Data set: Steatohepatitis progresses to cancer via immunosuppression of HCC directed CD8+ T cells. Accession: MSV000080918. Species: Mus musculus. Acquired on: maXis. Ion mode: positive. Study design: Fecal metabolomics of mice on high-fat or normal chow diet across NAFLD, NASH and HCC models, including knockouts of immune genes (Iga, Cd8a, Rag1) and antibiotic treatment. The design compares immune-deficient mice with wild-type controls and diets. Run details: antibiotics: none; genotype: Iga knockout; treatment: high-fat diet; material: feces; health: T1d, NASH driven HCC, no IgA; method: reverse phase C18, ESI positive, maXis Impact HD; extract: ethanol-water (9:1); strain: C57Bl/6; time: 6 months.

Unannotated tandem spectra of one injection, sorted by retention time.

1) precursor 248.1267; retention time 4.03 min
data <- data.frame(masses = c(79.0237, 97.0679, 115.0795, 116.0732, 126.0315, 140.0384, 180.9891, 188.9307, 202.1149, 205.0138, 209.0751, 226.0539, 234.9502, 248.1232),
  heights = c(101, 136, 79, 145, 114, 211, 79, 128, 154, 110, 101, 123, 92, 999))

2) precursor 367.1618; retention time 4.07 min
data <- data.frame(masses = c(129.0778, 141.0868, 142.0756, 173.0960, 270.1090, 283.1648, 285.1832, 303.2079, 308.0592, 315.1984, 358.1758, 365.1502, 365.1972, 367.1594),
  heights = c(119, 122, 110, 110, 493, 110, 132, 126, 110, 113, 163, 145, 396, 999))

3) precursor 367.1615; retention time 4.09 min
data <- data.frame(masses = c(133.1028, 145.1030, 148.1292, 149.0020, 187.0725, 241.1781, 266.1702, 270.1098, 284.6928, 351.2284, 365.1687, 365.2061, 365.6580, 367.1602),
  heights = c(172, 165, 114, 124, 110, 114, 124, 255, 134, 138, 121, 196, 138, 999))

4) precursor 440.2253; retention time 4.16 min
data <- data.frame(masses = c(86.0970, 116.0693, 120.0817, 159.0945, 160.0985, 170.0608, 180.0926, 215.1395, 227.1480, 233.1614, 244.1607, 395.1873, 435.7295, 440.2259),
  heights = c(485, 142, 999, 400, 182, 204, 150, 444, 136, 316, 201, 174, 171, 642))

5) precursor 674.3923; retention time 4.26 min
data <- data.frame(masses = c(86.1014, 172.1148, 183.1136, 187.1444, 188.1454, 215.1396, 324.2254, 343.1716, 359.2704, 373.2643, 489.2368, 591.7233, 594.3198, 664.3067),
  heights = c(344, 291, 357, 999, 404, 814, 404, 371, 616, 351, 371, 337, 324, 357))

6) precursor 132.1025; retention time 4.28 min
data <- data.frame(masses = c(86.0981, 109.0305, 112.9908, 122.0168, 132.1030),
  heights = c(999, 74, 63, 32, 791))

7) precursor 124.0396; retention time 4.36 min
data <- data.frame(masses = c(80.0501, 124.0387),
  heights = c(167, 999))

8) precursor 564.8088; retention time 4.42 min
data <- data.frame(masses = c(86.0975, 120.0812, 121.0834, 185.1356, 197.1257, 233.1642, 261.1594, 351.1675, 424.5217, 489.7335, 495.3236, 500.6665, 562.3202, 564.8079),
  heights = c(348, 379, 170, 204, 174, 424, 575, 246, 178, 174, 166, 193, 250, 999))

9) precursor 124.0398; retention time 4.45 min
data <- data.frame(masses = c(84.9579, 124.0402),
  heights = c(66, 999))

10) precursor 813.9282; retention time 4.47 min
data <- data.frame(masses = c(86.0955, 143.1192, 147.1115, 159.1143, 173.1259, 183.1129, 187.1060, 188.1073, 235.1051, 300.1926, 313.1441, 353.2525, 811.3728, 813.9221),
  heights = c(93, 64, 82, 349, 93, 77, 157, 87, 67, 118, 73, 73, 77, 999))

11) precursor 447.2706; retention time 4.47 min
data <- data.frame(masses = c(132.1027, 199.1490, 237.1531, 238.1239, 297.1866, 321.1402, 335.2242, 351.1960, 369.2278, 411.2828, 427.2420, 427.2912, 445.2601, 447.2751),
  heights = c(61, 58, 63, 63, 49, 47, 62, 69, 53, 59, 66, 70, 282, 999))

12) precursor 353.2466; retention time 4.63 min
data <- data.frame(masses = c(97.1026, 159.1227, 170.1067, 181.0982, 195.1139, 213.1613, 223.1514, 237.1640, 263.2419, 269.1891, 271.1695, 297.1809, 325.2039, 353.2446),
  heights = c(126, 122, 122, 155, 119, 137, 140, 162, 190, 155, 230, 129, 126, 999))

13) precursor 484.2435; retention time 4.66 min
data <- data.frame(masses = c(180.1057, 197.1316, 198.1156, 271.1398, 331.1667, 353.2457, 359.1611, 360.1641, 369.2416, 371.2630, 447.2690, 464.2816, 482.2221, 484.2399),
  heights = c(146, 157, 153, 136, 150, 238, 999, 460, 522, 189, 267, 314, 218, 850))

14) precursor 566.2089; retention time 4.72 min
data <- data.frame(masses = c(371.2565, 409.2102, 410.2074, 427.2141, 428.2191, 445.2268, 446.2297, 463.2363, 464.2354, 525.1788, 543.1955, 544.1996, 545.1999, 561.2075),
  heights = c(63, 76, 50, 247, 104, 524, 179, 101, 55, 208, 999, 221, 88, 46))

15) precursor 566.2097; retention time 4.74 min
data <- data.frame(masses = c(371.2576, 409.2045, 427.2160, 428.2158, 445.2268, 446.2308, 463.2345, 464.2296, 525.1815, 543.1947, 544.1959, 545.1864, 546.1935, 564.3613),
  heights = c(70, 99, 540, 111, 853, 231, 142, 61, 254, 999, 199, 111, 45, 47))

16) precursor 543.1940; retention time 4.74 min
data <- data.frame(masses = c(427.2102, 443.1823, 444.1894, 445.2288, 446.2232, 446.2950, 449.1606, 461.2039, 486.2511, 489.3117, 498.9921, 507.5126, 541.1511, 543.1952),
  heights = c(138, 130, 90, 315, 80, 118, 75, 115, 77, 75, 108, 83, 183, 999))

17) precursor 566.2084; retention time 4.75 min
data <- data.frame(masses = c(393.2086, 411.2204, 412.2226, 427.2133, 429.2279, 445.2251, 447.2403, 465.2466, 525.1755, 527.1973, 543.1913, 544.1962, 545.2080, 546.2172),
  heights = c(222, 360, 160, 361, 332, 457, 249, 137, 123, 619, 817, 258, 999, 188))

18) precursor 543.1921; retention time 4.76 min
data <- data.frame(masses = c(319.2018, 355.2574, 357.1743, 393.2208, 409.1884, 411.2203, 427.1834, 429.2307, 445.2143, 446.2301, 447.2424, 527.2001, 533.9446, 543.1911),
  heights = c(143, 328, 136, 185, 185, 241, 140, 517, 132, 136, 426, 426, 140, 999))

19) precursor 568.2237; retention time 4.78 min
data <- data.frame(masses = c(393.2108, 411.2202, 412.2254, 429.2324, 430.2327, 447.2413, 465.2554, 509.1893, 527.1994, 528.2012, 543.1959, 545.2076, 546.2119, 547.2124),
  heights = c(181, 468, 132, 401, 106, 291, 118, 108, 804, 226, 93, 999, 197, 104))

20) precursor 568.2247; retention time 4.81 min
data <- data.frame(masses = c(393.2096, 394.2125, 411.2193, 412.2229, 429.2295, 430.2350, 447.2422, 465.2485, 509.1929, 527.1968, 528.1987, 545.2083, 546.2126, 547.2028),
  heights = c(155, 83, 494, 117, 315, 66, 271, 68, 97, 407, 174, 999, 208, 80))

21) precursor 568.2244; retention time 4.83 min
data <- data.frame(masses = c(393.2104, 394.2130, 411.2195, 412.2234, 429.2326, 430.2379, 447.2419, 465.2487, 509.1925, 527.1973, 528.1984, 545.2103, 546.2151, 547.2119),
  heights = c(271, 123, 675, 179, 492, 141, 402, 148, 142, 769, 193, 999, 289, 129))

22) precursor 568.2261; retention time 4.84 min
data <- data.frame(masses = c(393.2089, 411.2185, 412.2250, 429.2320, 430.2287, 447.2450, 448.2457, 465.2561, 491.1758, 509.1879, 527.1982, 528.2037, 545.2079, 546.2149),
  heights = c(169, 406, 70, 222, 71, 197, 43, 50, 48, 51, 421, 114, 999, 223))

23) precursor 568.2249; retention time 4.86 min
data <- data.frame(masses = c(373.2735, 393.2085, 411.2188, 412.2269, 429.2322, 430.2297, 447.2421, 465.2529, 527.1990, 528.2015, 529.1979, 545.2079, 546.2132, 547.2095),
  heights = c(50, 143, 217, 58, 228, 43, 122, 69, 445, 102, 39, 999, 220, 79))

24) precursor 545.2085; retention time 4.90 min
data <- data.frame(masses = c(355.2621, 393.2083, 409.1891, 411.2204, 412.2212, 429.2315, 429.3000, 430.3057, 447.2390, 491.1691, 527.2037, 528.1979, 543.1873, 545.2039),
  heights = c(484, 213, 182, 507, 161, 216, 799, 341, 445, 226, 564, 174, 154, 999))

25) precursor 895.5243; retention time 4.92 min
data <- data.frame(masses = c(335.2392, 355.2628, 356.2646, 371.2556, 373.2721, 374.2777, 387.2529, 389.2701, 391.2828, 405.2669, 407.2800, 408.2801, 797.5551, 799.5623),
  heights = c(113, 999, 192, 383, 940, 351, 176, 310, 155, 182, 411, 139, 202, 116))

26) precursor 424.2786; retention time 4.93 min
data <- data.frame(masses = c(116.0702, 168.1395, 196.1320, 197.1380, 309.2162, 310.2218, 353.2521, 369.2375, 371.2559, 372.2643, 387.2492, 389.2644, 405.2641, 407.2744),
  heights = c(335, 579, 981, 173, 999, 276, 353, 340, 283, 157, 233, 365, 123, 189))

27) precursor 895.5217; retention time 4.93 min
data <- data.frame(masses = c(353.2491, 355.2608, 356.2611, 371.2572, 372.2634, 373.2732, 374.2798, 387.2509, 389.2691, 391.2892, 405.2640, 407.2779, 797.5573, 798.5648),
  heights = c(292, 999, 146, 275, 84, 720, 135, 100, 402, 118, 282, 404, 127, 109))

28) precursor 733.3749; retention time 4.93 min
data <- data.frame(masses = c(213.1686, 245.1178, 247.1700, 261.1890, 313.2139, 355.2639, 356.2652, 357.2704, 373.2304, 373.2728, 374.2460, 374.2803, 391.2804, 392.2893),
  heights = c(76, 56, 54, 64, 65, 999, 346, 73, 138, 808, 55, 227, 102, 60))

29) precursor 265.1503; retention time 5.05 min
data <- data.frame(masses = c(95.0876, 148.1304, 171.0385, 181.0611, 183.0895, 197.1119, 206.1093, 215.1228, 224.1243, 233.1275, 242.1366, 251.1361, 254.1439, 263.1469),
  heights = c(218, 202, 251, 202, 246, 349, 317, 519, 999, 644, 333, 262, 470, 595))

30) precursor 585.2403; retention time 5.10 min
data <- data.frame(masses = c(86.0978, 241.1912, 409.1835, 427.1973, 439.2555, 471.3060, 475.2779, 486.3003, 487.2758, 505.2917, 539.2906, 543.1735, 544.1693, 585.2356),
  heights = c(157, 110, 157, 150, 245, 122, 110, 177, 337, 247, 120, 230, 122, 999))

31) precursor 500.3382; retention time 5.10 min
data <- data.frame(masses = c(127.1126, 142.9407, 147.1201, 252.2041, 253.1960, 265.1917, 347.2088, 417.3327, 444.2876, 462.2324, 488.6927, 498.2522, 498.3096, 500.3390),
  heights = c(108, 45, 45, 47, 53, 56, 47, 61, 67, 49, 74, 49, 49, 999))

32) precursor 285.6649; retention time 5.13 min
data <- data.frame(masses = c(215.1194, 217.1137, 224.1245, 226.1233, 233.1308, 242.1344, 243.1357, 245.1379, 251.1406, 260.1467, 263.1502, 269.1024, 272.1562, 274.1527),
  heights = c(406, 109, 889, 114, 736, 783, 146, 160, 639, 999, 447, 126, 588, 116))

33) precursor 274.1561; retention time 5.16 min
data <- data.frame(masses = c(81.0681, 107.0867, 157.0774, 190.0911, 207.0562, 215.0469, 215.1183, 224.1240, 226.1582, 233.1320, 242.1276, 252.1435, 260.1362, 263.1523),
  heights = c(142, 150, 138, 203, 118, 130, 264, 999, 166, 268, 309, 118, 422, 154))

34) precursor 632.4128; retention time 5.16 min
data <- data.frame(masses = c(121.1005, 355.2593, 356.2654, 373.2744, 374.2764, 411.2285, 429.2314, 447.2375, 448.2522, 463.2343, 465.2459, 483.2515, 605.3925, 632.4126),
  heights = c(107, 544, 263, 287, 141, 159, 187, 461, 114, 128, 256, 109, 147, 999))

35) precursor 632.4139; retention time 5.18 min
data <- data.frame(masses = c(315.1718, 355.2631, 356.2670, 373.2712, 374.2841, 411.2218, 429.2258, 445.2260, 447.2386, 465.2543, 466.2560, 605.4041, 623.4075, 632.4141),
  heights = c(363, 864, 396, 900, 231, 333, 659, 250, 999, 570, 274, 260, 293, 894))

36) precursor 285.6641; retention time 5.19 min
data <- data.frame(masses = c(200.1124, 206.1144, 215.1192, 224.1255, 233.1311, 242.1354, 243.1403, 251.1382, 260.1454, 263.1537, 269.1537, 272.1564, 274.1573, 283.1614),
  heights = c(119, 136, 304, 999, 551, 512, 112, 364, 351, 262, 165, 230, 283, 171))

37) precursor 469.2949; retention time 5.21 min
data <- data.frame(masses = c(159.1182, 355.2606, 401.2524, 410.2611, 410.7625, 411.2205, 419.2597, 428.2641, 429.2298, 431.2762, 446.2781, 447.2412, 457.7898, 465.2562),
  heights = c(272, 665, 262, 420, 317, 271, 654, 322, 573, 292, 406, 999, 316, 880))

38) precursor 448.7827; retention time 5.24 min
data <- data.frame(masses = c(143.0876, 159.1209, 337.2534, 355.2647, 374.2815, 401.2639, 410.2626, 411.2191, 419.2685, 428.2715, 429.2308, 430.2299, 437.2717, 447.2443),
  heights = c(189, 379, 305, 642, 250, 263, 261, 272, 274, 255, 412, 203, 801, 999))

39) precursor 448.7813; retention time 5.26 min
data <- data.frame(masses = c(159.1156, 337.2490, 355.2626, 356.2662, 373.2714, 411.2238, 419.2590, 429.2285, 430.2409, 431.3157, 436.2610, 437.2761, 446.3074, 447.2415),
  heights = c(248, 256, 830, 250, 259, 444, 201, 384, 215, 220, 204, 465, 207, 999))

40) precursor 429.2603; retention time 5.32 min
data <- data.frame(masses = c(159.1182, 213.1278, 251.0948, 255.1726, 255.2146, 337.2505, 354.2546, 355.2598, 356.2643, 373.2750, 409.7581, 426.7753, 427.2532, 429.2634),
  heights = c(140, 62, 71, 68, 70, 74, 81, 189, 80, 145, 90, 71, 116, 999))

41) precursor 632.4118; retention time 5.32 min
data <- data.frame(masses = c(335.2396, 355.2614, 356.2594, 373.2755, 374.2741, 427.2175, 429.2402, 431.2731, 445.2186, 447.2453, 463.2318, 465.2471, 466.2556, 481.2419),
  heights = c(290, 999, 545, 692, 359, 359, 380, 363, 394, 428, 510, 450, 324, 588))

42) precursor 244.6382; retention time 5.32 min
data <- data.frame(masses = c(107.0867, 143.0853, 200.1160, 202.1664, 214.1089, 215.1224, 224.1206, 225.1248, 226.1216, 232.1224, 233.1344, 237.1677, 241.1280, 242.1356),
  heights = c(245, 236, 365, 157, 213, 236, 421, 254, 148, 699, 652, 153, 999, 856))

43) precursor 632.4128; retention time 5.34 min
data <- data.frame(masses = c(149.0253, 355.1902, 355.2616, 373.2756, 374.2780, 391.2774, 411.2221, 412.2262, 429.2238, 447.2447, 448.2473, 465.2467, 481.2448, 632.4187),
  heights = c(261, 209, 999, 643, 221, 241, 355, 245, 284, 592, 375, 403, 411, 987))

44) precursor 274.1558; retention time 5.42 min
data <- data.frame(masses = c(85.0675, 154.0741, 154.9896, 159.0362, 188.1265, 196.0889, 196.1431, 215.1156, 224.1211, 233.1264, 255.1591, 263.1519, 272.1539, 274.1579),
  heights = c(250, 250, 325, 300, 237, 281, 293, 524, 300, 999, 450, 905, 968, 306))

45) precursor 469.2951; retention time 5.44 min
data <- data.frame(masses = c(355.2612, 411.2201, 419.2657, 429.2285, 431.2753, 437.2773, 437.7729, 446.2795, 446.7812, 447.2420, 448.2435, 448.7771, 457.7872, 465.2515),
  heights = c(159, 94, 144, 270, 135, 429, 204, 999, 604, 859, 206, 134, 130, 130))

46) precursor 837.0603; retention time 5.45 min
data <- data.frame(masses = c(355.2647, 373.2718, 391.2829, 426.3201, 429.2303, 429.2620, 431.2769, 432.2792, 447.2405, 465.2564, 632.4151, 632.9138, 633.4177, 837.0648),
  heights = c(118, 73, 71, 54, 56, 48, 999, 211, 63, 47, 366, 235, 118, 39))

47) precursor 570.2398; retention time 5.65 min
data <- data.frame(masses = c(236.0962, 305.2022, 395.2233, 411.1875, 413.2396, 414.2492, 431.2383, 484.8559, 493.1923, 511.2018, 512.2086, 529.2173, 547.2262, 552.3132),
  heights = c(141, 162, 293, 196, 451, 186, 193, 179, 582, 999, 351, 424, 331, 152))

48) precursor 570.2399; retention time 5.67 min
data <- data.frame(masses = c(316.7050, 395.2247, 396.1669, 409.1485, 411.2054, 413.2346, 431.2573, 449.2567, 511.1964, 512.2156, 527.1818, 529.2108, 567.2512, 568.2922),
  heights = c(183, 208, 188, 188, 256, 323, 236, 203, 999, 232, 236, 594, 227, 179))

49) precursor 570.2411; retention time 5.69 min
data <- data.frame(masses = c(128.0762, 147.1181, 261.1024, 315.2005, 355.2570, 384.1851, 395.2230, 397.7167, 413.2361, 414.2410, 493.1935, 511.2049, 513.1931, 529.2192),
  heights = c(163, 295, 155, 197, 159, 174, 269, 148, 526, 193, 409, 999, 193, 329))

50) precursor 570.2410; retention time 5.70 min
data <- data.frame(masses = c(142.9417, 187.1452, 395.2320, 412.2072, 413.2341, 414.2386, 423.9077, 431.2387, 449.2666, 468.3033, 492.2126, 511.1988, 529.2186, 567.3145),
  heights = c(164, 217, 261, 159, 482, 199, 177, 217, 168, 155, 159, 999, 659, 221))

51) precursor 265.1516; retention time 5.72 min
data <- data.frame(masses = c(147.1127, 189.0830, 206.1148, 213.1598, 215.1187, 224.1265, 225.1264, 233.1295, 241.1249, 242.1366, 251.1395, 254.1437, 263.1467, 263.1974),
  heights = c(118, 196, 250, 110, 441, 999, 137, 693, 122, 644, 137, 470, 409, 115))

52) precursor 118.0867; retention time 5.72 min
data <- data.frame(masses = c(93.0193, 118.0865),
  heights = c(102, 999))

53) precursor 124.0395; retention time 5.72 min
data <- data.frame(masses = c(80.0488, 124.0393),
  heights = c(25, 999))

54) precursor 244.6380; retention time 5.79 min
data <- data.frame(masses = c(81.0713, 105.0710, 107.0860, 147.1224, 149.1333, 170.0781, 194.1088, 203.0475, 205.0974, 206.1130, 215.1176, 224.1240, 233.1314, 242.1346),
  heights = c(160, 54, 68, 67, 61, 93, 64, 71, 68, 127, 274, 765, 892, 999))

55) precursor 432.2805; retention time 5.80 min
data <- data.frame(masses = c(85.0292, 201.1645, 239.1748, 287.2233, 288.2207, 325.2385, 353.2325, 395.2888, 413.3040, 414.3127, 415.3141, 430.2560, 430.3161, 432.2796),
  heights = c(49, 34, 28, 75, 25, 111, 71, 68, 135, 32, 118, 45, 999, 642))

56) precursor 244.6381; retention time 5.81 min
data <- data.frame(masses = c(105.0722, 109.0986, 170.0906, 187.1411, 189.0901, 193.1030, 206.1152, 215.1185, 216.1222, 223.9483, 224.1260, 228.1460, 233.1318, 242.1349),
  heights = c(80, 78, 87, 97, 99, 94, 78, 85, 85, 83, 810, 78, 945, 999))

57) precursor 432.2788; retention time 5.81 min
data <- data.frame(masses = c(85.0304, 95.0869, 223.2053, 251.2017, 283.2006, 287.2170, 325.2369, 353.2221, 395.2904, 413.3057, 414.3022, 415.3233, 430.3151, 432.2808),
  heights = c(83, 41, 76, 58, 39, 115, 45, 56, 86, 198, 65, 98, 999, 655))

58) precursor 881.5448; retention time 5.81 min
data <- data.frame(masses = c(207.1376, 259.1692, 355.2623, 356.2664, 357.2785, 373.2731, 374.2775, 391.2882, 392.2852, 431.2744, 470.3434, 471.3564, 783.5787, 784.5873),
  heights = c(70, 51, 902, 338, 61, 999, 176, 111, 72, 82, 104, 47, 125, 83))

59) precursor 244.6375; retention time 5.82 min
data <- data.frame(masses = c(168.0785, 170.0769, 174.0892, 176.0768, 178.0884, 185.0560, 191.1002, 196.0587, 215.1156, 224.1260, 225.1195, 229.0758, 233.1293, 242.1340),
  heights = c(75, 130, 75, 61, 75, 71, 107, 78, 193, 575, 63, 65, 573, 999))

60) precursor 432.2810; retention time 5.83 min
data <- data.frame(masses = c(85.0305, 121.1016, 189.1638, 199.1497, 201.1657, 371.2622, 386.2520, 395.2942, 413.3078, 414.3048, 415.3185, 416.3233, 430.3177, 432.2813),
  heights = c(84, 59, 57, 51, 53, 48, 57, 59, 135, 71, 118, 63, 999, 843))

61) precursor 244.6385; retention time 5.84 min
data <- data.frame(masses = c(107.0842, 134.1099, 139.0551, 172.1252, 179.0813, 197.0838, 200.0872, 202.0691, 206.1168, 215.1221, 224.1239, 233.0782, 233.1298, 242.1354),
  heights = c(106, 81, 79, 91, 96, 81, 101, 86, 175, 86, 698, 109, 999, 592))

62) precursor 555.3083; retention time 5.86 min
data <- data.frame(masses = c(85.0302, 130.0867, 144.1026, 164.0367, 203.1800, 217.1032, 333.2063, 413.2308, 454.3080, 455.3169, 511.2082, 520.3392, 553.3417, 555.3101),
  heights = c(46, 40, 40, 49, 48, 38, 91, 65, 68, 78, 49, 42, 56, 999))

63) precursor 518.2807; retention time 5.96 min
data <- data.frame(masses = c(142.9369, 395.2266, 397.2019, 413.2346, 414.2397, 431.2464, 432.2510, 449.2602, 450.2578, 467.2646, 468.2714, 485.3022, 495.2636, 496.2728),
  heights = c(144, 140, 92, 302, 99, 522, 182, 432, 134, 800, 286, 79, 999, 96))

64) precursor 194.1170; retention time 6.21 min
data <- data.frame(masses = c(110.9742, 131.0050, 135.0478, 135.1217, 136.0484, 151.9471, 194.1203),
  heights = c(82, 151, 110, 151, 133, 96, 999))

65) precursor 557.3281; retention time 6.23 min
data <- data.frame(masses = c(85.0308, 130.0591, 149.0974, 237.1746, 274.1103, 279.2363, 342.0074, 413.2363, 429.2320, 462.2481, 465.3102, 467.2745, 474.2946, 557.3270),
  heights = c(87, 77, 81, 81, 136, 113, 81, 85, 92, 81, 87, 92, 83, 999))

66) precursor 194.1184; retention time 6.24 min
data <- data.frame(masses = c(83.0210, 120.0773, 131.0038, 135.0468, 152.9979, 165.0060, 166.0055, 170.9729, 172.9502, 178.1533, 194.1170),
  heights = c(61, 64, 109, 441, 84, 64, 75, 81, 50, 87, 999))

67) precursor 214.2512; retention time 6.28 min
data <- data.frame(masses = c(125.9929, 139.0079, 149.1337, 192.9638, 195.0842, 198.0894),
  heights = c(999, 563, 487, 512, 768, 768))

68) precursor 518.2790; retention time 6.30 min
data <- data.frame(masses = c(395.2201, 413.2368, 414.2396, 431.2471, 433.2606, 449.2572, 450.2598, 465.2496, 467.2664, 469.2722, 495.2619, 496.2645, 497.2751, 499.2639),
  heights = c(216, 622, 170, 598, 138, 496, 110, 133, 426, 110, 999, 223, 145, 110))

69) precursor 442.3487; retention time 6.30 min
data <- data.frame(masses = c(85.0318, 103.0380, 126.0261, 133.1006, 189.1639, 213.1712, 228.1047, 299.1738, 357.2389, 374.8436, 381.2157, 419.1922, 440.1482, 442.3494),
  heights = c(112, 62, 67, 75, 71, 83, 60, 71, 58, 64, 67, 71, 60, 999))

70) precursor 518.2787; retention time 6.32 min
data <- data.frame(masses = c(231.1352, 395.2159, 413.2405, 414.2571, 431.2469, 432.2485, 449.2566, 450.2611, 467.2740, 468.2746, 495.2612, 496.2685, 497.2730, 515.3671),
  heights = c(117, 124, 340, 96, 481, 103, 415, 145, 335, 145, 999, 270, 155, 100))

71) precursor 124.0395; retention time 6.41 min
data <- data.frame(masses = c(108.0454, 124.0384),
  heights = c(47, 999))

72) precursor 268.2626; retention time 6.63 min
data <- data.frame(masses = c(112.0295, 121.1042, 167.0179, 177.0164, 186.0994, 223.0890, 225.0869, 238.2599, 244.9473, 245.0941, 250.1441, 250.2575, 251.2272, 268.2616),
  heights = c(90, 133, 173, 106, 106, 96, 126, 193, 76, 106, 83, 179, 80, 999))

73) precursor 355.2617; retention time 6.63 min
data <- data.frame(masses = c(133.0997, 145.1048, 159.1204, 163.1519, 189.2095, 209.1493, 213.1648, 242.2020, 254.0812, 285.0803, 313.2152, 331.1216, 338.8536, 355.2661),
  heights = c(235, 277, 231, 136, 202, 153, 239, 136, 169, 219, 202, 149, 178, 999))

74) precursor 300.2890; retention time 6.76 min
data <- data.frame(masses = c(95.0838, 121.1061, 124.0917, 167.0204, 167.1467, 206.1110, 219.0080, 247.1451, 252.2682, 254.1313, 270.2821, 282.2786, 287.1342, 300.2884),
  heights = c(64, 92, 66, 58, 78, 64, 62, 94, 58, 76, 150, 130, 80, 999))

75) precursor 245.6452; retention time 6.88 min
data <- data.frame(masses = c(144.0610, 160.1205, 197.0952, 203.0560, 206.1080, 225.1324, 229.1530, 234.1367, 237.1422, 238.0535, 240.1317, 240.9175, 243.1453, 244.1208),
  heights = c(246, 229, 229, 262, 246, 393, 336, 925, 999, 229, 246, 262, 229, 254))

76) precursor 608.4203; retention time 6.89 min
data <- data.frame(masses = c(247.1693, 357.2782, 358.2799, 395.2267, 413.2323, 414.2464, 431.2479, 432.2513, 447.2374, 449.2581, 450.2594, 467.2666, 468.2731, 608.4191),
  heights = c(70, 999, 298, 115, 349, 73, 388, 134, 180, 471, 106, 179, 82, 765))

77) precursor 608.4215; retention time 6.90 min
data <- data.frame(masses = c(195.1395, 339.2715, 357.2803, 358.2843, 395.2249, 413.2361, 431.2468, 432.2475, 449.2586, 450.2610, 467.2665, 599.4113, 599.9169, 608.4213),
  heights = c(94, 108, 999, 274, 111, 348, 420, 131, 594, 174, 273, 135, 93, 978))

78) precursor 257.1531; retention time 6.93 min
data <- data.frame(masses = c(93.0703, 143.0833, 147.1140, 170.0785, 204.1045, 207.1196, 216.1259, 225.1322, 234.1387, 237.1417, 243.1418, 246.1467, 248.1540, 255.1539),
  heights = c(79, 52, 64, 90, 65, 62, 113, 530, 999, 260, 160, 782, 51, 120))

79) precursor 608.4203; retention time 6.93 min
data <- data.frame(masses = c(339.2700, 357.2784, 358.2823, 412.7791, 413.2383, 431.2460, 447.2411, 449.2546, 450.2601, 467.2664, 468.2738, 599.4157, 599.9187, 608.4200),
  heights = c(105, 999, 324, 62, 299, 373, 72, 525, 165, 293, 81, 112, 87, 910))

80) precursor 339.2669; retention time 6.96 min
data <- data.frame(masses = c(136.0753, 158.1058, 161.1329, 185.1351, 212.0929, 224.7460, 232.9481, 245.1961, 257.2045, 265.1876, 295.2436, 320.2278, 321.2504, 339.2643),
  heights = c(116, 116, 116, 109, 116, 120, 131, 128, 199, 116, 135, 109, 567, 999))

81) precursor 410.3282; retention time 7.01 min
data <- data.frame(masses = c(145.1029, 149.1304, 163.1469, 229.1965, 239.2564, 276.2060, 329.2466, 339.2178, 355.2627, 357.2777, 358.2811, 365.2690, 391.2997, 394.7680),
  heights = c(111, 130, 179, 96, 100, 108, 257, 136, 187, 999, 217, 100, 108, 123))

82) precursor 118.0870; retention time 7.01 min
data <- data.frame(masses = c(118.0874),
  heights = c(999))

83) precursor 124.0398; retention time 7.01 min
data <- data.frame(masses = c(106.0300, 124.0390),
  heights = c(36, 999))

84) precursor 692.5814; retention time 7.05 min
data <- data.frame(masses = c(123.1144, 252.2690, 264.2709, 265.2776, 282.2786, 283.2797, 284.2839, 299.1960, 300.2886, 301.2903, 302.3006, 357.2746, 375.2844),
  heights = c(29, 77, 97, 50, 999, 211, 21, 21, 908, 151, 25, 49, 26))

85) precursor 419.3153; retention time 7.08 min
data <- data.frame(masses = c(118.0921, 134.0279, 159.1205, 177.1286, 211.1471, 215.1799, 320.2410, 337.2509, 355.2628, 383.2909, 384.2960, 399.3197, 401.3003, 419.3202),
  heights = c(180, 188, 324, 521, 272, 241, 289, 438, 403, 999, 188, 263, 828, 583))

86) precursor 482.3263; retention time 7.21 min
data <- data.frame(masses = c(104.1077, 123.0841, 124.9999, 149.0963, 149.1337, 184.0727, 258.1075, 299.2517, 338.2760, 339.2897, 379.2129, 464.3038, 480.3478, 482.3244),
  heights = c(332, 53, 93, 45, 62, 671, 62, 81, 171, 64, 68, 56, 64, 999))

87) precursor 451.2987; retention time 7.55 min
data <- data.frame(masses = c(95.0871, 109.1019, 121.1003, 149.1301, 162.0231, 173.0210, 179.0484, 282.2747, 313.2211, 313.2731, 314.2795, 393.2477, 436.2853, 451.3009),
  heights = c(79, 40, 48, 53, 78, 30, 234, 150, 30, 999, 87, 75, 160, 71))

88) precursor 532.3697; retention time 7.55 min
data <- data.frame(masses = c(81.0685, 149.1332, 201.0669, 202.0724, 243.0928, 249.1938, 260.1156, 261.1185, 291.2331, 333.0862, 474.8099, 508.4164, 529.3007, 532.3644),
  heights = c(44, 44, 162, 65, 39, 33, 36, 34, 52, 45, 39, 34, 43, 999))

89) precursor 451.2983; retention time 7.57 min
data <- data.frame(masses = c(162.0211, 173.0211, 179.0480, 216.0630, 282.2798, 313.2031, 313.2736, 314.2758, 393.2376, 436.2789, 437.2879),
  heights = c(39, 20, 71, 25, 93, 28, 999, 125, 37, 148, 25))

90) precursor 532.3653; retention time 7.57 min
data <- data.frame(masses = c(196.1298, 201.0669, 202.0703, 210.9664, 258.1031, 267.1439, 284.0289, 357.3230, 361.2739, 412.1883, 449.2165, 498.2070, 530.2532, 532.3685),
  heights = c(45, 365, 85, 57, 58, 57, 48, 48, 46, 46, 51, 45, 55, 999))

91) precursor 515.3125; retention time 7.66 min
data <- data.frame(masses = c(86.0977, 104.1078, 140.0661, 146.9778, 313.2722, 415.2196, 459.1981, 459.2494, 460.2511, 478.2676, 478.3212, 513.2960, 513.3337, 515.3160),
  heights = c(194, 365, 214, 168, 356, 61, 165, 999, 241, 74, 95, 77, 94, 590))
